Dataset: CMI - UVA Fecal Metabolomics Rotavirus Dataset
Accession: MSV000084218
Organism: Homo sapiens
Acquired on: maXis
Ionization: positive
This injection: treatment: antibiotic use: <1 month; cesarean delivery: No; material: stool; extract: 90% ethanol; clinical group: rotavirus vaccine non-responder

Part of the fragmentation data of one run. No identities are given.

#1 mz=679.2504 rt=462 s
81.028:98 99.115:124
116.952:115 121.083:127
125.123:118 140.067:104
178.123:124 179.112:132
181.130:152 248.160:96
285.107:104 299.159:141
330.968:107 337.109:943
338.108:172 365.084:118
365.139:999 366.113:239
367.148:135 389.246:107
401.222:107 463.756:124

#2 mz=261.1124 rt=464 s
121.955:51 148.962:55
159.121:88 163.116:106
167.965:90 172.985:60
191.107:51 218.884:57
222.852:62 222.881:73
228.963:86 229.888:93
230.878:57 233.905:84
235.893:178 237.999:60
238.132:59 238.874:183
243.869:60 251.918:203
256.885:70 261.113:999

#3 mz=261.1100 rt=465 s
103.040:328 107.086:246
115.962:999 116.972:303
168.960:229 196.062:205
220.878:311 225.042:123
230.864:221 231.912:172
233.902:197 235.903:229
243.892:156 249.893:205
251.919:197

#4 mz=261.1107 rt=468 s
115.962:137 116.972:133
176.053:222 191.076:129
192.877:144 200.129:183
201.204:113 203.139:121
204.952:133 215.060:172
215.892:234 217.920:109
218.898:125 219.152:176
230.866:152 233.094:160
235.917:172 238.005:121
243.907:140 255.902:117
256.904:160 261.111:999

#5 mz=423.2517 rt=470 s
123.043:130 140.988:142
143.001:246 145.014:154
146.996:173 155.037:120
167.040:240 174.993:394
177.005:213 181.025:126
184.984:136 186.988:140
189.006:461 191.002:347
199.025:187 241.080:201
341.195:181 359.215:260
377.221:702 395.232:999
397.228:166 421.346:134

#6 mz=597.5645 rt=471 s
77.003:107 81.069:208
89.061:114 99.062:210
108.085:104 113.058:104
113.077:91 115.078:117
117.037:203 117.076:162
118.040:104 124.040:96
148.070:132 151.079:104
165.091:134 180.983:89
197.078:210 225.046:114
409.296:99 426.251:94
595.460:109 597.563:999

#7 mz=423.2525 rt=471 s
115.967:228 116.985:258
131.000:463 143.002:433
148.960:228 152.997:261
153.021:370 158.997:271
172.989:225 173.012:232
174.989:999 184.984:298
199.015:255 257.102:251
341.203:490 359.212:827
361.205:238 377.220:771
379.210:519 395.231:827
396.242:304 397.225:516

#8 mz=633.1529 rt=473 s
93.036:112 101.095:84
159.092:76 167.058:88
190.998:112 209.005:101
209.032:79 222.930:88
227.038:77 269.003:82
285.028:82 287.007:82
299.065:101 300.065:94
302.069:77 357.073:151
358.281:105 361.030:137
371.104:89 372.097:122
374.084:101 633.151:999

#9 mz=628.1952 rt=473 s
147.064:144 207.034:174
223.064:670 224.067:227
225.045:603 267.003:306
281.050:200 283.035:213
285.011:436 286.017:174
297.079:150 299.062:811
355.076:975 356.070:251
357.065:230 359.023:208
371.104:999 372.103:390
373.098:273 374.103:157
429.088:340 445.132:193

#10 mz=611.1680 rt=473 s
149.044:230 167.058:181
207.030:162 223.063:531
225.042:509 227.026:252
248.985:154 266.997:284
268.974:194 285.013:520
299.060:308 300.060:196
301.061:188 355.070:989
356.071:374 357.073:309
359.030:181 371.104:999
372.101:311 373.096:350
429.090:184 609.365:612

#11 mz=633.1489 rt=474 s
133.101:52 149.047:49
180.960:63 223.060:51
225.041:91 226.043:43
227.041:75 237.163:41
267.005:38 281.058:56
285.289:36 301.060:116
333.196:37 337.102:39
356.078:64 357.071:86
357.287:59 371.102:52
373.103:79 568.645:43
631.319:34 633.152:999

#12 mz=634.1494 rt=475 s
143.106:74 178.887:71
186.106:71 197.045:109
217.033:92 223.060:74
224.065:84 225.072:97
237.156:69 256.167:72
264.270:88 274.090:156
299.068:80 306.205:107
322.208:84 339.037:71
362.019:67 372.084:72
434.155:72 551.652:69
631.354:95 634.145:999

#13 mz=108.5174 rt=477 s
75.944:235 88.003:625
89.003:348 96.009:365
97.049:252 98.011:452
106.021:764 107.012:999

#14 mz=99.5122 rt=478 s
78.999:239 84.993:62
88.004:980 89.002:318
97.009:999 98.007:122

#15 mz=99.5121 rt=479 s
78.998:495 88.004:999
88.999:318 92.946:121
92.999:167 97.009:871
98.009:131

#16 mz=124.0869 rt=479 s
83.057:88 96.081:70
107.061:58 115.964:51
116.972:179 118.930:58
124.085:999

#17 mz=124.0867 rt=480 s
79.053:38 82.064:55
83.047:66 83.059:187
84.937:53 93.957:45
113.955:45 115.903:39
115.964:79 116.074:25
124.085:999

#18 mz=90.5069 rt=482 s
79.001:579 79.996:526
88.004:999

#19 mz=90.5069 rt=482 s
83.998:157 88.004:999
88.021:171 89.000:215

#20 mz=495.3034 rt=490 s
86.094:87 89.057:89
95.087:71 97.067:100
115.963:141 165.088:80
193.878:100 223.093:75
233.152:80 253.102:103
261.914:75 282.820:78
332.085:71 423.754:150
428.748:64 434.276:135
435.754:68 452.854:64
477.321:66 493.322:107
493.372:89 495.304:999

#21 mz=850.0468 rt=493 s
97.103:86 165.945:76
175.130:90 182.970:74
185.949:81 212.914:113
228.914:91 245.935:98
258.947:64 265.248:63
299.925:87 319.932:60
333.189:64 635.974:58
655.976:61 675.978:239
676.958:69 695.991:87
808.003:999 808.063:76
808.996:209 809.992:64

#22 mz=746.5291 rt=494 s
81.030:446 99.080:656
117.088:823 118.094:317
157.105:549 175.133:488
186.126:839 215.143:263
233.173:290 291.226:343
313.201:404 389.239:587
429.278:282 447.293:999
505.331:435 563.383:465
619.403:286 679.458:545
686.803:355 687.134:633
737.507:519 743.441:317

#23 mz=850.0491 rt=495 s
154.999:73 195.104:58
224.924:61 227.927:146
228.905:112 232.923:57
245.935:55 246.925:54
269.940:61 271.954:79
283.262:72 321.050:55
328.964:76 372.100:53
420.085:58 530.505:64
532.506:55 563.979:57
583.982:73 689.772:64
808.000:999 809.008:150

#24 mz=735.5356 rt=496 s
87.044:563 99.082:501
108.085:999 115.075:741
117.089:951 137.106:685
157.126:297 159.139:196
175.132:755 184.075:349
221.087:188 233.175:231
291.211:179 303.194:209
332.256:179 337.112:340
367.265:253 410.349:192
572.510:175 573.579:170
686.806:214 732.811:170

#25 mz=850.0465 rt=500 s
153.130:106 163.146:108
175.986:103 191.172:122
208.925:99 227.925:200
236.240:97 236.958:166
265.261:103 271.107:99
299.927:112 328.977:95
365.144:112 401.237:99
431.956:97 543.963:133
655.983:151 666.669:97
808.002:999 808.989:230
810.010:128 850.034:126

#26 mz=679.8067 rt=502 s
81.030:425 117.093:370
139.076:303 175.136:409
193.777:326 215.144:413
235.159:315 337.105:751
342.224:307 351.233:338
365.136:999 366.138:500
371.235:366 389.248:326
409.272:629 438.280:480
439.295:425 467.814:413
487.332:307 503.306:307
525.351:334 563.383:909

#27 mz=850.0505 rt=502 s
138.062:78 185.945:82
203.048:86 217.860:78
230.940:78 237.106:84
245.937:166 282.274:80
283.253:119 301.699:90
348.007:86 359.948:80
365.142:119 451.959:82
534.391:111 544.653:96
583.970:100 675.981:170
693.983:100 807.999:999
809.013:252 848.162:84

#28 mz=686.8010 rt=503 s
81.030:97 88.050:63
97.100:69 112.122:66
117.088:88 118.096:78
175.132:103 196.102:93
197.103:63 203.090:71
225.051:76 273.188:93
351.221:94 355.074:118
358.072:63 359.027:75
429.084:76 445.121:88
525.847:75 532.316:72
563.372:94 686.799:999

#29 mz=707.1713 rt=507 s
95.088:52 133.100:58
149.041:55 211.033:59
223.068:75 224.069:67
225.044:121 226.041:107
261.121:57 267.998:96
283.046:56 285.009:96
297.076:87 299.053:61
355.068:162 357.066:100
431.091:103 432.092:55
447.109:73 448.108:73
705.461:63 707.174:999

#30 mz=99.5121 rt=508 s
78.999:187 83.936:89
84.945:76 86.000:125
87.991:91 88.005:192
89.004:98 92.945:121
93.000:113 97.009:999
98.006:310

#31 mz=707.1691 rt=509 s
92.062:99 99.043:84
121.066:97 144.984:88
221.970:105 224.066:120
225.044:157 270.008:88
284.027:153 287.008:99
301.058:193 365.134:157
366.140:193 371.107:145
373.109:160 440.027:88
448.107:84 486.669:88
491.346:97 687.127:105
704.707:107 707.171:999

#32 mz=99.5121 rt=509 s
79.928:92 88.004:878
93.002:108 96.980:24
97.009:999 98.005:227

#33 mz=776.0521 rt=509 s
81.030:601 99.081:327
101.096:229 115.075:428
117.092:999 157.104:515
159.139:244 186.122:811
215.143:822 233.178:515
273.185:297 325.274:218
389.244:702 438.790:233
447.292:917 488.328:218
496.324:229 505.341:623
563.376:631 621.419:454
694.003:297 738.491:237

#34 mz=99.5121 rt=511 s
78.999:105 88.004:999
89.001:195 97.008:543
98.008:362

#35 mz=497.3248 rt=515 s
87.048:165 89.057:149
117.963:172 132.082:125
143.988:161 144.870:133
150.988:137 158.983:133
184.073:176 197.889:114
202.018:145 250.789:219
277.220:145 296.114:110
308.806:137 310.141:121
330.828:137 359.711:118
370.190:129 430.745:137
466.727:133 497.325:999

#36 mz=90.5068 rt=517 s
78.997:454 88.005:999

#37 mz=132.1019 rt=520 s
85.977:70 86.095:999
87.102:94 89.001:83
92.949:50 96.937:65
97.004:88 98.006:137
100.012:68 110.914:40
115.965:85 117.956:72
118.969:58 128.964:56
132.100:650

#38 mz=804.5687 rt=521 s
81.029:549 99.079:310
117.091:848 157.104:475
175.136:433 176.137:250
186.128:387 206.141:302
215.146:260 233.179:341
389.260:394 447.293:612
448.298:278 505.337:506
563.378:999 619.399:355
621.418:313 622.425:366
679.449:475 737.482:267
794.526:302 802.877:253

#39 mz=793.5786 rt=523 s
79.068:195 87.043:633
99.082:667 101.098:362
108.084:324 115.073:892
117.090:999 119.088:191
137.108:591 157.124:781
175.133:461 202.010:210
204.156:408 231.157:202
233.178:644 264.271:225
291.221:225 409.260:236
483.364:206 496.321:202
718.815:195 750.766:195

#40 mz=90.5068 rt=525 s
78.998:365 83.470:261
88.004:999

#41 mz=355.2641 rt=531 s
97.110:74 107.085:111
117.067:68 131.085:119
143.090:74 145.101:81
159.120:124 169.101:106
184.990:74 199.152:127
201.167:68 209.061:68
213.143:76 225.169:102
245.147:83 247.173:92
260.175:83 277.180:79
292.872:68 333.839:68
353.176:68 355.266:999

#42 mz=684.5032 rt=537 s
79.067:86 81.068:42
83.082:63 87.043:256
88.047:65 97.067:55
99.078:188 101.094:75
108.086:340 115.074:259
117.091:999 118.094:80
137.106:137 157.121:56
173.117:47 175.132:245
209.033:58 233.172:114
251.179:43 253.182:45
619.517:43 672.829:69

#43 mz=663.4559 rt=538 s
115.077:86 117.090:111
147.118:64 175.018:98
197.119:64 233.184:60
251.046:235 307.108:100
327.081:552 328.077:118
383.143:736 384.152:121
439.202:999 440.208:254
441.215:107 495.266:593
496.270:149 551.334:213
552.338:171 607.389:464
608.404:253 663.456:575

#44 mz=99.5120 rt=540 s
88.004:607 88.939:76
89.001:171 97.009:999
98.003:218

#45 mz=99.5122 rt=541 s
78.983:150 78.998:154
84.946:62 88.004:710
89.003:147 92.950:135
97.009:999 98.006:158

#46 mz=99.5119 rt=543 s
78.999:252 83.994:156
88.005:960 88.991:92
89.001:132 97.009:999
98.007:306

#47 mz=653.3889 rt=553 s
118.086:77 121.099:74
132.106:43 155.033:68
167.044:44 183.063:51
199.091:50 201.043:74
203.179:49 282.282:62
337.050:49 337.105:923
337.157:58 338.102:93
339.109:52 411.366:46
421.206:67 636.611:51
637.594:45 650.426:49
651.650:46 653.387:999

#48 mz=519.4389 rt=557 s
132.100:25 140.045:27
145.921:22 153.003:23
223.064:51 226.896:21
231.129:28 262.251:43
280.268:31 285.030:24
299.068:40 319.262:45
344.983:22 348.972:23
359.205:35 360.038:24
360.211:26 410.199:25
472.795:22 516.359:30
517.449:31 519.442:999

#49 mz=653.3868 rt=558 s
85.096:36 98.071:37
109.101:47 118.087:36
207.121:50 227.098:58
235.105:36 265.257:47
298.279:48 308.980:38
313.272:36 337.103:748
338.107:203 339.108:49
339.288:42 341.154:36
356.361:37 365.263:40
636.600:54 637.603:47
651.662:37 653.391:999

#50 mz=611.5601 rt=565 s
81.071:44 83.085:88
95.084:66 97.102:147
111.115:44 121.100:70
123.115:52 125.097:59
135.113:60 149.134:90
157.123:40 177.166:79
247.245:263 248.247:57
265.254:574 266.256:71
283.263:465 284.272:102
311.297:999 312.300:234
609.361:809 609.760:52

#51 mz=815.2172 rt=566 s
91.057:167 147.065:118
149.046:183 167.057:148
207.028:82 221.086:133
225.042:298 239.098:303
250.975:91 266.999:260
281.052:241 285.008:231
299.063:652 300.064:219
301.063:144 355.070:999
356.072:362 357.070:226
359.028:206 415.040:163
429.089:192 430.085:88

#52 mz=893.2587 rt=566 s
99.079:136 207.030:191
221.084:150 223.063:135
239.094:172 267.002:311
281.050:234 285.012:515
287.008:143 299.063:539
300.064:234 341.020:135
355.071:999 356.064:159
357.075:205 359.033:195
371.100:500 372.104:154
429.084:138 445.119:449
446.117:161 621.418:146

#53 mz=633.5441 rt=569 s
126.980:54 129.096:45
165.991:41 169.022:49
169.088:48 173.138:45
233.192:43 250.864:49
253.105:51 255.134:42
262.255:43 267.123:40
290.172:50 308.962:41
323.133:52 323.259:88
343.169:39 368.388:90
469.347:40 631.325:37
631.521:304 633.546:999

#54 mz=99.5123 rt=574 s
83.937:117 88.005:321
97.010:999 97.086:44
98.009:324

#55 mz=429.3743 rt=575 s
92.064:58 95.085:62
97.104:91 99.115:64
108.861:62 117.071:63
131.000:64 136.092:94
149.061:62 151.114:58
163.114:113 165.092:999
166.088:102 177.092:389
179.095:80 186.111:58
205.126:76 219.129:68
275.206:72 302.080:63
427.302:135 429.376:560

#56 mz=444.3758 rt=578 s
107.082:168 119.086:133
129.066:153 137.098:168
145.098:150 156.094:133
157.100:110 159.118:166
165.072:168 171.118:190
173.133:127 174.140:136
175.146:116 185.135:150
196.119:117 197.133:156
225.167:109 237.168:102
321.259:136 359.028:168
388.316:267 444.378:999

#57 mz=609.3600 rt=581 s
95.087:49 107.085:52
109.103:35 115.076:51
117.092:68 119.085:44
137.061:31 149.129:37
163.148:36 173.142:31
175.135:52 180.877:34
184.072:32 199.114:40
208.870:34 236.236:30
271.120:32 313.278:36
577.512:54 595.512:32
606.440:35 609.364:999

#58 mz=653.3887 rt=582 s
83.083:41 91.027:38
99.047:34 131.071:41
131.084:48 157.104:38
157.128:33 197.080:42
199.055:35 239.033:38
270.143:33 319.172:38
337.106:467 338.110:121
341.157:59 375.222:36
419.203:39 447.229:37
535.989:34 607.388:50
651.648:34 653.386:999

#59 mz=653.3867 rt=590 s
80.949:29 97.063:29
108.084:31 155.033:36
174.071:32 210.012:27
253.287:27 264.271:168
265.270:51 282.283:47
283.025:32 283.259:28
337.104:306 338.109:84
452.186:28 587.381:33
621.419:29 632.639:84
633.625:32 650.643:28
651.432:35 653.387:999

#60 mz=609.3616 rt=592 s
97.104:42 113.065:25
123.036:52 129.010:25
137.095:38 162.896:26
174.065:31 174.989:43
175.130:38 236.239:59
245.231:25 261.115:26
264.270:30 279.234:32
287.115:52 311.315:32
375.163:31 497.233:33
535.270:34 563.377:52
605.628:31 609.361:999

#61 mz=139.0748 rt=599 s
80.946:65 97.066:61
98.071:63 110.069:61
113.058:65 116.969:140
121.957:81 130.953:69
139.075:999
